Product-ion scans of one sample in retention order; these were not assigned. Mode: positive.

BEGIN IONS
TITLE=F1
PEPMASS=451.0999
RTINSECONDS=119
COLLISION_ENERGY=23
451.0996 100
END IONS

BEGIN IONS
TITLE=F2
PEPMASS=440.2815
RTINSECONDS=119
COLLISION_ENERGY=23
61.9886 10
85.0674 12
149.0597 13
199.1055 13
236.2449 12
311.1298 100
319.1118 13
390.1585 13
END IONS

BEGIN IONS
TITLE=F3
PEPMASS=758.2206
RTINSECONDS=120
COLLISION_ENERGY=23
149.0450 14
221.0847 15
281.0511 35
299.0615 100
341.0183 15
355.0703 40
359.0290 27
415.0359 39
429.0889 56
503.1064 47
END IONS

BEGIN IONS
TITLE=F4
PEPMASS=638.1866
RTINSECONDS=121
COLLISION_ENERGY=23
83.9967 26
199.0427 21
202.0894 36
209.9565 22
228.9590 28
228.9716 29
416.3826 22
535.5900 23
621.1579 100
635.7957 23
END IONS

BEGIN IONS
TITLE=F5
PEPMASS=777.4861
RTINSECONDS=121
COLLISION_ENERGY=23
193.8586 63
228.9695 100
254.8237 63
256.8207 88
317.7676 70
360.8671 64
370.7702 62
403.2879 71
430.6967 90
488.6575 71
END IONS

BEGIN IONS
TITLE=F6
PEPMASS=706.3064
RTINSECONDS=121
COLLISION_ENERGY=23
81.9287 13
113.0597 100
173.0961 26
228.9672 33
309.1350 25
499.4549 14
617.2570 19
668.3514 15
END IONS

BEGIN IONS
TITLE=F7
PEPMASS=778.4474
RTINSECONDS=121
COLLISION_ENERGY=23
254.8248 23
370.7421 26
372.7385 27
426.6772 36
428.7029 72
430.6980 100
486.6573 33
488.6556 66
546.6140 76
604.5738 37
END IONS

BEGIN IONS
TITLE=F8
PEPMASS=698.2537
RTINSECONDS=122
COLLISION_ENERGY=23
89.9940 81
126.1700 82
149.1838 89
221.0848 80
257.7136 88
295.1031 94
403.7504 100
470.8316 85
541.7490 83
641.6376 85
END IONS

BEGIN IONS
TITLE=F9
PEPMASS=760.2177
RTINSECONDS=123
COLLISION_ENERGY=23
80.9479 39
281.0511 65
283.0487 48
299.0619 100
300.0623 47
355.0706 42
361.0257 38
417.0341 39
431.0866 57
505.1043 87
END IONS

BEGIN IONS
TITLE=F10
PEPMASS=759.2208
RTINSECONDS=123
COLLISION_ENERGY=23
281.0513 55
299.0612 100
300.0633 37
355.0712 41
356.0706 31
359.0290 37
415.0376 41
416.0385 45
430.0911 58
504.1092 52
END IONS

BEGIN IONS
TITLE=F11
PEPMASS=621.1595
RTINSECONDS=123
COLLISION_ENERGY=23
113.0223 1
140.1830 1
149.0232 3
186.9412 1
193.0495 14
228.9601 1
577.1337 8
621.1590 100
END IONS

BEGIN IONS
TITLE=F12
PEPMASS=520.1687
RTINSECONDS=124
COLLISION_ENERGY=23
64.9431 3
69.0725 3
116.1026 3
145.0293 2
184.9830 3
228.9662 5
264.1912 2
473.4580 3
520.1685 100
END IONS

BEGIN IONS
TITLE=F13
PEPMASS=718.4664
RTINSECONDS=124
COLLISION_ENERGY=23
181.8050 35
308.7633 40
366.7214 56
368.7181 100
422.6823 34
424.6796 76
426.6762 84
538.5457 37
590.0142 35
673.7485 36
END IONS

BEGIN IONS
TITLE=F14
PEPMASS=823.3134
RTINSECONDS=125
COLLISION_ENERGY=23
148.1317 1
228.9735 1
332.0043 1
414.9697 1
421.8026 1
450.8007 1
711.2654 2
751.2927 5
820.6551 1
823.3135 100
END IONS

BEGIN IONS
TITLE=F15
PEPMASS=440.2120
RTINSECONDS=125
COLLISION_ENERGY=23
64.0375 1
174.8991 1
212.1185 1
228.9659 1
311.1300 4
350.3740 1
357.2269 1
440.2115 100
END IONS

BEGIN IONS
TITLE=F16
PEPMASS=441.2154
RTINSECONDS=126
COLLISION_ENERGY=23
69.9510 2
82.0786 2
119.0851 2
259.9634 2
300.1981 2
358.7979 2
436.5333 2
441.2176 100
END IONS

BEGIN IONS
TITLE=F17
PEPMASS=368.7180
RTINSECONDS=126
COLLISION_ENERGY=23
80.9479 100
84.0090 30
127.1113 44
182.9934 33
260.9873 42
END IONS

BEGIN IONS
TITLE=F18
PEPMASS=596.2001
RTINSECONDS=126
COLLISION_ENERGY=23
579.1371 1
596.1997 100
END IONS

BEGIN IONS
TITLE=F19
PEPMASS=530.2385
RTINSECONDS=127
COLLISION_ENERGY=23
79.0794 94
187.2084 85
228.9732 100
245.9796 86
249.7313 96
292.7839 94
314.2436 95
END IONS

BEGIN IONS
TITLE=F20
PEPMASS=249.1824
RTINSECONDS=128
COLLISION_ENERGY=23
80.9479 3
110.1295 2
136.1497 2
140.8746 2
159.8266 3
171.8001 2
225.0872 2
243.9928 2
249.1826 100
END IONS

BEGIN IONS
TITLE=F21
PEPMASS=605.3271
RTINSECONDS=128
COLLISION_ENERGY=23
63.9030 2
146.8124 2
219.9109 2
228.9713 2
274.7201 2
377.0301 2
537.1557 2
538.8094 2
590.9261 5
605.3264 100
END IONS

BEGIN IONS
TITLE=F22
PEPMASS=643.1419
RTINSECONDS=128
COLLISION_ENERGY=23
133.0647 1
256.3173 1
643.1412 100
END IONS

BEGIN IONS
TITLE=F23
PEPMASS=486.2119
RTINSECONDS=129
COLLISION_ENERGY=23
80.9479 100
97.9902 54
116.1006 55
157.8474 64
228.9642 53
230.9967 56
235.7311 61
238.2373 69
END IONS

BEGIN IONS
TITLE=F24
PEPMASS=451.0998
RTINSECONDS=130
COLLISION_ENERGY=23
228.9728 1
451.0997 100
END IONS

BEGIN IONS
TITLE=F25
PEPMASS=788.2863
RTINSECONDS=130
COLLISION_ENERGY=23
202.0894 24
227.0915 48
228.9636 18
281.1017 100
309.8383 13
636.6370 17
699.2418 35
736.3983 13
END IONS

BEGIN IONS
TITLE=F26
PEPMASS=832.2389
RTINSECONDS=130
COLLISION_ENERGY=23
221.0839 10
239.0952 9
281.0509 13
283.1198 8
299.0611 25
355.0702 100
415.0373 12
429.0877 19
600.1209 10
689.5384 9
END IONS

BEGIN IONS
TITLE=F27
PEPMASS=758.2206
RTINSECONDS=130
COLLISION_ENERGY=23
221.0850 21
239.0952 17
281.0511 45
299.0616 100
341.0189 18
355.0702 45
359.0287 39
415.0365 48
429.0885 76
503.1074 61
END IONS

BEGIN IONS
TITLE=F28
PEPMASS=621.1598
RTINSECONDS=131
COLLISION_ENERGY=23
149.0232 13
193.0492 59
194.0527 23
237.0751 11
577.1329 9
578.1365 100
621.1614 9
END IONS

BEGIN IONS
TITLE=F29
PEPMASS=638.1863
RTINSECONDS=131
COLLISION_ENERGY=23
82.0449 7
115.9599 7
267.9237 7
299.0573 6
324.8015 6
348.3177 6
578.9588 6
621.1604 100
END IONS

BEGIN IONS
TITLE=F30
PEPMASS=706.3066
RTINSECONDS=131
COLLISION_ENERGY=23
113.0597 100
173.0963 22
192.1390 20
228.9672 29
254.1539 20
256.1829 19
298.1496 18
355.7084 18
357.9537 18
599.2474 22
END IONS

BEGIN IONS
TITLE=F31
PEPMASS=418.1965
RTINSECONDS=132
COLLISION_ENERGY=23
131.0139 83
141.9447 84
142.0595 87
161.1441 82
355.0551 100
378.6828 80
END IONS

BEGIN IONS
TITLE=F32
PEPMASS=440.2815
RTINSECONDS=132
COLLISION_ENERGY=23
74.0696 31
89.9639 25
109.9092 30
124.1246 28
304.1263 29
311.1291 100
334.0075 29
END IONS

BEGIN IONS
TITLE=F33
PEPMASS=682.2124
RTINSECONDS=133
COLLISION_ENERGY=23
76.9614 49
77.0184 45
80.9476 65
202.0894 89
363.9155 52
665.1860 100
END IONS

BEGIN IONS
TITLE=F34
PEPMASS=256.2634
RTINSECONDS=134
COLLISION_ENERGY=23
256.2632 100
END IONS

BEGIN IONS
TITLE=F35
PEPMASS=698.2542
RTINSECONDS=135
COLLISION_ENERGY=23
80.9479 77
106.8756 55
174.1816 67
202.0894 100
205.8757 63
261.7542 58
END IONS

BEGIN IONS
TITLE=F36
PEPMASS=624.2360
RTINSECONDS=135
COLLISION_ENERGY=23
80.9479 100
119.0610 69
123.0266 73
130.9943 81
190.2085 80
538.4928 68
543.1140 77
567.3146 72
END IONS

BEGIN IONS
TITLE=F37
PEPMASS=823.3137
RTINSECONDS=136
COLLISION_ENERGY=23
101.1086 1
293.2000 1
408.0910 2
599.1156 5
608.8991 2
751.2938 5
823.3136 100
END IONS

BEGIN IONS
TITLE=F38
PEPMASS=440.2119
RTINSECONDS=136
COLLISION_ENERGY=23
110.8892 1
228.9608 1
272.2072 1
311.1294 3
319.2097 1
440.2118 100
END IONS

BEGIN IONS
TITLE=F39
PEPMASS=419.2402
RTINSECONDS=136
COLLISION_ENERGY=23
85.9738 2
142.1203 2
228.9623 3
293.3431 3
363.1725 3
419.2403 100
END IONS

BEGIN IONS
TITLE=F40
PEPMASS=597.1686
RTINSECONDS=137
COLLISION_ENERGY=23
242.7930 20
449.3167 20
580.1423 100
END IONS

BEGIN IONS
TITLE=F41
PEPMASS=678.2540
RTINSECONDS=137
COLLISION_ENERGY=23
80.9478 66
209.1661 44
228.9672 100
406.7437 47
END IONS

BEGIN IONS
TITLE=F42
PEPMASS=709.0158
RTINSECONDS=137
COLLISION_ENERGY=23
599.1150 100
651.0571 12
709.0148 37
END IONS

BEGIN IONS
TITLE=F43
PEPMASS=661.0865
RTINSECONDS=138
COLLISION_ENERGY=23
82.9450 2
85.0971 1
114.9857 1
394.2165 1
432.9881 1
540.4821 1
589.0645 1
633.0898 2
661.0855 100
END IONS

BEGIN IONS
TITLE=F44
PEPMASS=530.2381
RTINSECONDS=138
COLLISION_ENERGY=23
75.9638 63
228.9610 100
309.9008 74
404.7584 68
510.8309 68
END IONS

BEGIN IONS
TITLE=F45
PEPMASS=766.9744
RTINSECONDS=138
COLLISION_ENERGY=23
190.8481 23
599.1151 100
END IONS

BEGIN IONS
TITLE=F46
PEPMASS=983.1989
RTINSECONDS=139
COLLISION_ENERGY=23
112.9703 14
137.1261 14
146.0789 15
152.0076 14
154.8413 13
398.3409 15
558.3339 13
599.1155 100
600.1185 40
969.5474 14
END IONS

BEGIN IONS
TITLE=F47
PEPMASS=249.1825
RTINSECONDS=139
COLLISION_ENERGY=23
50.0680 2
125.9607 2
228.9708 3
249.1828 100
END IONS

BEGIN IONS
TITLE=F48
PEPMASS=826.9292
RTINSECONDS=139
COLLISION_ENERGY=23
248.8072 5
250.8039 100
268.8150 9
599.1155 93
601.1221 5
786.7947 4
800.9615 4
END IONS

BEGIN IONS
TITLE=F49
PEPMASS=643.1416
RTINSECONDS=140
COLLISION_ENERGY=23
643.1411 100
END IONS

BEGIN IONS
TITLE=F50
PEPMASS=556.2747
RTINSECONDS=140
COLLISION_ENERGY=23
80.9480 40
116.8385 36
157.8946 32
225.1121 41
228.9627 100
395.2078 45
END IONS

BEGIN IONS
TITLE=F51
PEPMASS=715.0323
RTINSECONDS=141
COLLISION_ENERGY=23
82.0176 61
83.2538 69
103.4918 64
148.2465 59
223.4758 62
402.0283 69
599.1148 100
END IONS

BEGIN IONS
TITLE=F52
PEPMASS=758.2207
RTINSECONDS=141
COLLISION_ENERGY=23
221.0845 23
239.0951 16
281.0501 37
299.0612 100
341.0173 13
355.0696 45
359.0271 44
415.0363 48
429.0874 56
503.1064 66
END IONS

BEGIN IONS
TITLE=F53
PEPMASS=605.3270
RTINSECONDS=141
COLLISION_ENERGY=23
80.9476 3
83.6960 2
84.3805 2
91.4261 2
96.7747 2
120.3282 2
137.7608 2
189.7118 2
460.4050 2
605.3266 100
END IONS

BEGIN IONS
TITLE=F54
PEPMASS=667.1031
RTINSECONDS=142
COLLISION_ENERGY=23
228.9698 64
248.3041 43
313.2711 41
599.1152 100
END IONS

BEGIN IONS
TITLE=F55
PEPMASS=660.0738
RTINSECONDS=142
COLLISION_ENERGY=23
80.9479 18
82.9449 100
90.9717 6
349.1486 7
600.1212 13
END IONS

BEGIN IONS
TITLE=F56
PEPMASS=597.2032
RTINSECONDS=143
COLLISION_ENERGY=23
86.0083 2
94.9593 2
228.9626 4
232.8613 2
272.1576 2
580.1431 17
597.2026 100
END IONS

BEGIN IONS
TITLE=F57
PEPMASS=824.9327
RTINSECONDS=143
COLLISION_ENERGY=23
220.9862 6
248.8066 95
394.1046 6
599.1150 100
END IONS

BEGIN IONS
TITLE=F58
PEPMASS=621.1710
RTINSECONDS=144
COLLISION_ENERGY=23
149.0232 20
193.0495 64
237.0756 16
577.1334 100
END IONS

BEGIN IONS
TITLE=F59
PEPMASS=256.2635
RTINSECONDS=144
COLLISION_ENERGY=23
256.2632 100
END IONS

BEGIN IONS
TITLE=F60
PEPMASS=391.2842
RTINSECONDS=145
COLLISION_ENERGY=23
50.4651 82
67.6437 92
80.9479 91
86.1944 91
101.8278 88
136.4047 100
173.8951 96
345.5367 79
END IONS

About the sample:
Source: Homo sapiens
Mass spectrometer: Thermo Orbitrap Exploris 240
Study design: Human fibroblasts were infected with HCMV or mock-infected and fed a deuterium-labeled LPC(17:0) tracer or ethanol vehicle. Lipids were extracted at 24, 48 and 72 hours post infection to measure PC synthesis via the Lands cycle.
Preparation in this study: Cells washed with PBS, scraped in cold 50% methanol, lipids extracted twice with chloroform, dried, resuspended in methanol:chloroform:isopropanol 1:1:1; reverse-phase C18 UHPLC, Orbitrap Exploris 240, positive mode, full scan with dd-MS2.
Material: cultured fibroblast cells
Strain: HFF-hTERT fibroblasts
Treatment: HCMV infection (TB40/E-GFP)
Time: 24 hours post infection
Dataset: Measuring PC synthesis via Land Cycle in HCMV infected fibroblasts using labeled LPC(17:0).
